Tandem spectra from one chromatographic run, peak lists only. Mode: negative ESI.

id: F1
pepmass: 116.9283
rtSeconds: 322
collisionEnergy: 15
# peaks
51.8853,24
99.9251,100
116.9274,40

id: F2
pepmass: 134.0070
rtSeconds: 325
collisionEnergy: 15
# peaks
56.0271,53
134.0057,100

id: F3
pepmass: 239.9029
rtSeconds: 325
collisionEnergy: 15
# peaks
86.9772,99
130.9635,47
132.9052,80
135.9309,25
148.8993,39
149.9089,29
151.1969,47
151.9256,24
160.8950,29
166.9863,23
174.9534,53
185.0701,63
203.8618,23
204.8557,24
210.9063,23
222.8628,100

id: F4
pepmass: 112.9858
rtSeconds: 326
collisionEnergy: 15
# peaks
99.9268,100

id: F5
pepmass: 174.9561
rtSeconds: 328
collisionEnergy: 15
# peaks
86.9776,55
102.9701,100
130.9887,27
146.9635,40
159.8924,33

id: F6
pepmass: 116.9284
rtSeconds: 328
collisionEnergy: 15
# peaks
99.9221,27
99.9268,44
101.9233,40
116.9296,100

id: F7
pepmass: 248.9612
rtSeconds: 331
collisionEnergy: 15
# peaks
180.9773,84
187.8515,100

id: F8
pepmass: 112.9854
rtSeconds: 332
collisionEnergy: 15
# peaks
99.9268,100
100.0981,31
102.9021,29
103.2015,73

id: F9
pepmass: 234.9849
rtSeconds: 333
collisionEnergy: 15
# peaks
99.9249,21
102.9464,24
111.9152,9
127.8998,12
136.0482,11
155.0270,74
191.0187,18
216.8631,16
218.8560,10
234.9850,100

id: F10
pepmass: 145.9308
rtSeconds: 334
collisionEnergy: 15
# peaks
145.8983,100

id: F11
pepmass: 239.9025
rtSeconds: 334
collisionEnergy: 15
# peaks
76.9699,29
86.9788,53
97.0636,29
131.9720,57
132.9045,82
144.8904,33
146.9051,39
146.9599,45
148.9009,29
149.9073,43
150.9163,96
152.0772,100
161.8939,31
193.8944,37
194.9095,55
204.8579,100
221.8578,33
222.8583,27
223.8609,35
225.8693,39

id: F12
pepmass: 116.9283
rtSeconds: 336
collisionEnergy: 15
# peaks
99.9249,94
99.9287,33
100.0995,48
100.9255,46
116.9294,100

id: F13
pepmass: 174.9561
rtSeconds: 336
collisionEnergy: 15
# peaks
86.9744,100
88.9823,88

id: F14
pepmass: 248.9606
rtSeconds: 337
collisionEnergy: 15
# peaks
101.9262,56
110.7897,59
136.9476,100
232.8293,89

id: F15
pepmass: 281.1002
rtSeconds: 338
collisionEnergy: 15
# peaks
123.0823,63
125.0987,26
129.9043,26
131.8932,25
132.9064,25
135.0826,38
137.0982,33
139.1126,100
141.8953,22
144.0652,25
147.9100,38
148.9016,26
151.9218,17
174.8953,36
213.1131,69
217.8349,21
219.0125,21
225.8715,75
237.9265,43
264.8460,32
265.8306,16

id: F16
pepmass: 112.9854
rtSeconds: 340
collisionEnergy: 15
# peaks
85.1025,30
87.0159,25
89.0863,100
99.9248,67

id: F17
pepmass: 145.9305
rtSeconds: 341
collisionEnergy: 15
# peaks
55.7695,100

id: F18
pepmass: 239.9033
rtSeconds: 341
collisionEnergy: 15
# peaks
86.9762,47
127.1105,26
130.9662,100
132.9048,96
146.8837,31
148.9005,21
149.9008,40
149.9102,22
151.9172,27
161.8904,28
162.8954,32
174.9563,24
183.0143,37
195.9632,83
207.8571,23
221.0879,23
221.8575,49

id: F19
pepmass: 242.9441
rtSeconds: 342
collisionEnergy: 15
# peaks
130.9650,91
131.8985,86
136.9368,86
147.8925,77
174.9562,95
193.9418,77
198.0416,68
225.8694,100

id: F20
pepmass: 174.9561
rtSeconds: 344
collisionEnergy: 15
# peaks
118.9691,40
125.9834,27
130.9688,27
133.8572,100
133.9525,36
136.9353,27
159.8938,71
160.0435,64

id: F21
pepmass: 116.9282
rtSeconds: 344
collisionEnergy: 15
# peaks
62.9068,14
88.9092,21
99.9246,79
99.9290,10
101.0546,14
114.9833,100
116.9278,43

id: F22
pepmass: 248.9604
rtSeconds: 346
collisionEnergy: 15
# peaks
106.0656,41
112.9839,62
136.9821,62
152.0745,68
156.9082,70
167.8693,59
168.8594,41
186.9012,100
190.8006,41
205.8793,65

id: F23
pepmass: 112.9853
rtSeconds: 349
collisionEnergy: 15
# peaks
62.3743,73
70.8004,62
82.0608,73
97.9328,100

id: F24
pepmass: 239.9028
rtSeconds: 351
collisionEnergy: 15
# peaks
57.9796,74
96.9701,62
130.9639,39
130.9697,46
131.8983,74
132.9040,51
134.0146,46
134.8925,49
145.8943,38
148.0067,49
148.0265,38
148.8989,59
150.9159,56
151.9047,38
155.9897,49
161.8937,38
181.1243,79
199.0886,90
220.8579,38
222.8649,46
223.8712,100

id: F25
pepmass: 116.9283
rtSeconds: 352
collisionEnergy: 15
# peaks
66.8820,12
80.0161,19
86.9895,22
99.9256,100
100.9220,24
116.9303,24

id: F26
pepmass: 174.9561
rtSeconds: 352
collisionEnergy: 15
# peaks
63.9242,25
86.9772,100
102.9731,18
160.3631,19

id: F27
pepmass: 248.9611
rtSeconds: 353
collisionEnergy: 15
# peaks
108.0217,68
171.0422,52
190.1229,100
193.0916,62
230.8246,59

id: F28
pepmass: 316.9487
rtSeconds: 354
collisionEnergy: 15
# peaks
78.9595,91
112.9845,86
150.0005,57
187.0496,66
192.8668,55
210.8620,43
227.8846,100
228.8883,57
244.8645,52
283.8286,77

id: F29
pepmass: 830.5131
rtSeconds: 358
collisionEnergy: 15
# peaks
152.9980,18
255.2330,55
256.2366,19
279.2329,75
280.2390,35
281.2419,16
281.2469,36
282.2533,31
283.2628,95
303.2343,16
327.2307,50
328.2351,18
480.3100,19
568.6618,15
762.5078,83
763.5047,64
763.5199,23
764.5304,20
770.5727,66
770.5901,20
771.5828,35
771.6360,55
771.6476,15
772.5856,22
773.5847,17
784.4226,16
812.5064,15
830.5182,100

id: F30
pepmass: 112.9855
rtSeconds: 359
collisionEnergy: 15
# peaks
99.9258,100

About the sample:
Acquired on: Waters SYNAPT G2-S
